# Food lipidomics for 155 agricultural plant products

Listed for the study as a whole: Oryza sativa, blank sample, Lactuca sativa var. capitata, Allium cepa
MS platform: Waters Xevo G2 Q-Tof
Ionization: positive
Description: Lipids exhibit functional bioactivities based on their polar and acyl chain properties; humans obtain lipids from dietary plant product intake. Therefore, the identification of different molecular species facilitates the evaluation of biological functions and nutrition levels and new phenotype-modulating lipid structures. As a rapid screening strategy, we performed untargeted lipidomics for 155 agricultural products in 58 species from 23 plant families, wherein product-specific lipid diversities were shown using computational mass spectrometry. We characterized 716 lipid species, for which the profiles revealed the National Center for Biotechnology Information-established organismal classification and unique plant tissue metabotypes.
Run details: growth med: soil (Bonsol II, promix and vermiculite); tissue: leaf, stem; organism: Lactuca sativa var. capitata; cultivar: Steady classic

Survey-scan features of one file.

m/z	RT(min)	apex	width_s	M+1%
279.1574	8.71	4.8e2	4	-
707.6505	8.71	4.6e2	7	-
391.2854	8.72	1.3e3	6	27
682.6619	8.72	5.1e2	9	-
1021.8800	8.73	1.5e3	7	58
536.4419	8.73	1.4e3	5	-
1291.1854	8.73	8.0e2	2	-
691.5166	8.73	7.9e2	9	-
693.7141	8.73	4.3e2	5	-
147.9339	8.73	3.7e2	4	-
583.6135	8.73	3.6e2	4	-
203.1789	8.73	3.4e2	7	-
1292.2084	8.74	1.1e3	7	46
712.4865	8.74	9.2e2	7	-
1247.2287	8.74	6.4e2	4	93
259.2321	8.74	5.0e2	5	-
865.8063	8.74	4.2e2	3	52
695.6570	8.74	3.1e2	7	-
714.5023	8.75	1.5e3	13	-
928.8282	8.75	1.1e3	11	62
688.4883	8.75	5.7e2	4	-
229.1954	8.75	3.5e2	6	-
217.1935	8.75	3.2e2	7	-
1020.8996	8.76	1.3e3	6	-
826.7632	8.76	5.5e2	4	-
756.5525	8.76	4.0e2	5	-
171.1509	8.76	3.9e2	4	-
927.8009	8.77	1.1e3	5	-
825.7933	8.77	9.5e2	7	-
191.1800	8.77	5.7e2	7	-
966.8131	8.77	5.0e2	3	-
893.5006	8.77	4.4e2	3	-
495.4815	8.77	3.4e2	6	-
1277.1979	8.77	3.4e2	6	-
177.1631	8.77	3.1e2	6	-
477.4430	8.78	8.8e2	4	-
964.8100	8.78	8.5e2	6	-
995.8645	8.78	8.3e2	5	-
695.4615	8.78	8.3e2	7	-
994.8563	8.78	7.3e2	6	-
930.8269	8.78	5.7e2	3	-
1297.1723	8.78	4.5e2	5	-
753.7239	8.78	3.8e2	5	-
927.8240	8.79	9.6e2	4	-
494.4542	8.79	4.1e2	5	-
690.4795	8.81	7.8e2	3	-
952.8307	8.81	6.5e2	6	61
894.5611	8.81	3.6e2	7	-
964.8244	8.82	8.5e2	6	-
149.0233	8.82	7.6e2	22	-
1114.7595	8.82	6.7e2	1	-
824.7868	8.82	5.7e2	2	-
713.4983	8.82	4.0e2	9	-
425.7972	8.82	3.2e2	6	-
679.6063	8.82	4.9e2	5	-
873.5774	8.82	3.7e2	8	-
1111.7353	8.82	3.0e2	3	-
776.7211	8.83	6.3e2	2	-
169.1322	8.83	6.0e2	2	-
383.3647	8.83	5.5e2	6	-
758.5601	8.83	6.5e2	10	-
841.5778	8.83	4.5e2	2	-
838.7760	8.83	3.9e2	7	69
128.1066	8.83	3.3e2	2	-
892.8313	8.83	3.1e2	2	-
854.7896	8.84	9.0e2	6	-
824.7642	8.84	4.9e2	2	-
1275.2009	8.84	4.8e2	2	-
710.4758	8.84	3.2e2	6	-
1064.9259	8.84	1.2e3	4	-
1063.9243	8.84	7.8e2	3	-
170.1268	8.84	7.7e2	6	-
715.5139	8.84	6.4e2	3	-
1005.8615	8.84	6.1e2	2	-
494.4701	8.84	5.3e2	2	-
139.1199	8.84	4.3e2	2	-
1113.7747	8.84	3.8e2	2	-
680.6309	8.84	3.5e2	2	-
712.4965	8.85	9.5e2	3	-
893.5454	8.85	8.3e2	8	-
1063.9054	8.85	7.4e2	5	-
893.8202	8.85	6.0e2	4	69
129.1013	8.85	3.5e2	16	-
749.6252	8.85	7.2e2	4	-
1112.7890	8.85	6.7e2	2	-
1065.9557	8.85	5.0e2	3	-
706.6391	8.85	5.0e2	6	45
695.4627	8.85	4.6e2	2	-
697.4901	8.85	4.2e2	2	-
894.8051	8.85	3.7e2	3	-
778.7678	8.85	3.5e2	3	-
691.5096	8.85	3.4e2	2	-
750.6194	8.85	7.7e2	5	-
838.7930	8.85	6.6e2	2	-
891.8172	8.85	4.8e2	1	-
881.6384	8.85	3.8e2	3	-
167.0357	8.85	3.4e2	4	-
704.6566	8.85	3.1e2	3	-
111.0911	8.86	4.0e2	3	-
792.7478	8.86	1.1e3	8	-
